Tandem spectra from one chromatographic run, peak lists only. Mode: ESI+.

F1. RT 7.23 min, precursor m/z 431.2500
peak,ProductMz,Intensity
1,57.0703,3
2,67.0546,3
3,81.0699,5
4,93.0701,2
5,95.0856,10
6,109.1014,3
7,112.9998,48
8,123.1167,2
9,169.0261,100
10,263.2369,5
11,350.2368,2
12,378.1414,2

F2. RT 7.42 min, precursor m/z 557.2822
peak,ProductMz,Intensity
1,105.9695,3
2,198.9744,100
3,226.9402,3
4,345.7294,2
5,352.7555,3
6,412.8102,2
7,465.2346,65
8,466.2347,6
9,557.2824,23

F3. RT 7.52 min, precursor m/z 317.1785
peak,ProductMz,Intensity
1,50.9317,2
2,56.9651,4
3,63.0830,2
4,69.9543,2
5,91.0542,2
6,279.3074,2
7,317.1786,100

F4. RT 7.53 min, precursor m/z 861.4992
peak,ProductMz,Intensity
1,62.9821,18
2,119.9725,4
3,126.1211,4
4,145.8884,3
5,156.9640,15
6,166.9950,4
7,209.1076,5
8,209.9149,4
9,362.7128,4
10,405.1191,4
11,416.0847,4
12,421.2055,25
13,453.2350,100
14,454.2383,18
15,654.2342,5
16,785.7702,5

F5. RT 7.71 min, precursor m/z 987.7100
peak,ProductMz,Intensity
1,62.0736,2
2,62.9458,2
3,84.0808,8
4,147.0012,3
5,155.0107,13
6,306.2937,2
7,322.3468,100
8,322.3828,5
9,323.3506,14
10,340.3570,50
11,341.3647,3
12,408.2449,3
13,472.3520,3
14,476.3500,28
15,477.3555,3
16,494.3608,66
17,495.3655,10
18,792.2417,3

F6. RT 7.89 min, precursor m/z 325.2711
peak,ProductMz,Intensity
1,81.0701,1
2,95.0856,2
3,132.0827,1
4,260.0142,1
5,286.1848,1
6,325.2715,100

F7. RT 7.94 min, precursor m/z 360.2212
peak,ProductMz,Intensity
1,56.9652,2
2,185.0112,2
3,298.0926,2
4,319.1943,87
5,320.1986,10
6,337.2050,100
7,338.2079,11
8,348.0468,2
9,355.2156,3

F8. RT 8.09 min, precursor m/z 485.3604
peak,ProductMz,Intensity
1,57.0752,7
2,197.9072,7
3,251.8309,6
4,394.4433,7
5,485.3587,100

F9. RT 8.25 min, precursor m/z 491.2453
peak,ProductMz,Intensity
1,87.9525,4
2,93.9629,4
3,168.9576,20
4,186.9682,100
5,204.9786,38
6,210.9685,6
7,224.9837,26
8,226.1667,4
9,228.9792,6
10,242.9945,23
11,409.0952,5
12,445.0696,4
13,477.2322,22
14,491.2466,16

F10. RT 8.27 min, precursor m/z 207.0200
peak,ProductMz,Intensity
1,113.9639,3
2,115.9641,100
3,116.9720,4
4,124.0873,3
5,133.9747,35
6,148.0866,5
7,165.1138,8
8,165.9908,6
9,166.0976,3
10,184.0018,13

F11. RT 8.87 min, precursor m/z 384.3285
peak,ProductMz,Intensity
1,67.0550,2
2,86.0966,3
3,92.0525,4
4,201.1509,5
5,207.2468,3
6,364.3102,12
7,384.3296,100

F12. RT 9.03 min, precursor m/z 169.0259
peak,ProductMz,Intensity
1,57.0340,7
2,104.9519,5
3,112.9999,100
4,117.9596,40
5,118.9600,5
6,118.9675,17
7,119.9572,15
8,120.9652,5
9,126.0661,4
10,126.0774,3
11,135.9702,15
12,137.9676,4
13,169.0262,26

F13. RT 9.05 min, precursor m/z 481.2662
peak,ProductMz,Intensity
1,62.9821,39
2,72.8846,4
3,121.0791,4
4,124.9380,9
5,156.9640,28
6,185.0897,4
7,196.9945,8
8,308.9023,4
9,341.3047,5
10,449.2405,67
11,481.2658,100

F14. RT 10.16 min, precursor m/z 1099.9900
peak,ProductMz,Intensity
1,546.4861,100
2,547.4843,13
3,576.4970,84
4,577.4993,9

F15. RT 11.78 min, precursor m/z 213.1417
peak,ProductMz,Intensity
1,60.0448,3
2,62.9295,3
3,69.0703,2
4,83.0857,3
5,97.1011,3
6,129.0479,11
7,131.0271,3
8,144.9823,2
9,145.0428,17
10,148.9772,25
11,162.9929,100
12,163.9965,4
13,170.1902,4
14,179.0999,3
15,190.9877,5
16,191.0067,5
17,191.0238,33
18,195.1312,10
19,197.1107,4
20,213.1414,47

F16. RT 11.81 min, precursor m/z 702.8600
peak,ProductMz,Intensity
1,90.9767,57
2,158.9642,65
3,226.9518,100
4,227.9544,2
5,294.9388,3
6,362.9267,12

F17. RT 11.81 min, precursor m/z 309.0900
peak,ProductMz,Intensity
1,90.9767,55
2,227.0358,14
3,228.0185,11
4,229.0149,12
5,245.0474,3
6,268.0618,100
7,309.0903,4

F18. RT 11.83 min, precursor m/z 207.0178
peak,ProductMz,Intensity
1,113.9637,3
2,115.9641,100
3,116.9722,6
4,124.0871,3
5,133.9747,36
6,148.0866,2
7,156.9906,4
8,165.1136,5
9,165.9912,7
10,184.0016,12

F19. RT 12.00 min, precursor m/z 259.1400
peak,ProductMz,Intensity
1,143.0116,9
2,145.0270,8
3,147.0067,10
4,173.0336,30
5,175.0377,11
6,180.8882,8
7,183.0428,26
8,185.0343,14
9,185.0584,100
10,187.0744,7
11,197.8911,20
12,201.0531,19
13,208.8833,16
14,213.8863,9
15,215.9015,17
16,226.8939,20
17,228.1002,10
18,236.8784,12
19,253.8801,21
20,254.8884,11
21,257.1273,25
22,259.1432,60

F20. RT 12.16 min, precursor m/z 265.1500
peak,ProductMz,Intensity
1,84.0810,8
2,84.9600,6
3,105.0334,3
4,137.0137,6
5,177.0439,2
6,187.0293,6
7,189.0449,22
8,191.0612,36
9,203.0604,14
10,208.8829,15
11,218.0719,6
12,220.0871,6
13,226.8938,25
14,230.0714,9
15,232.0876,32
16,234.1030,100
17,236.8780,7
18,237.9086,7
19,254.8889,4
20,259.0978,11
21,261.1138,38
22,263.1292,92

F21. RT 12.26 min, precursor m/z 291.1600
peak,ProductMz,Intensity
1,84.9601,7
2,89.8822,5
3,260.1180,23
4,286.8584,7
5,287.1294,9
6,289.1439,26
7,291.1603,100

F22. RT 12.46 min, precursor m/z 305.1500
peak,ProductMz,Intensity
1,62.9487,3
2,84.0811,6
3,127.1232,5
4,173.0338,4
5,181.9861,3
6,183.0427,7
7,185.0585,37
8,201.0526,6
9,257.0851,3
10,257.1259,23
11,259.1427,100
12,267.8025,3

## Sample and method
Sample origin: Mus musculus
Acquired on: Q Exactive
Extract: methanol-water (1:1)
Method: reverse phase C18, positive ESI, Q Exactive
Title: ABX 3D Mouse Plates 1-16
Tags: 3DMouse
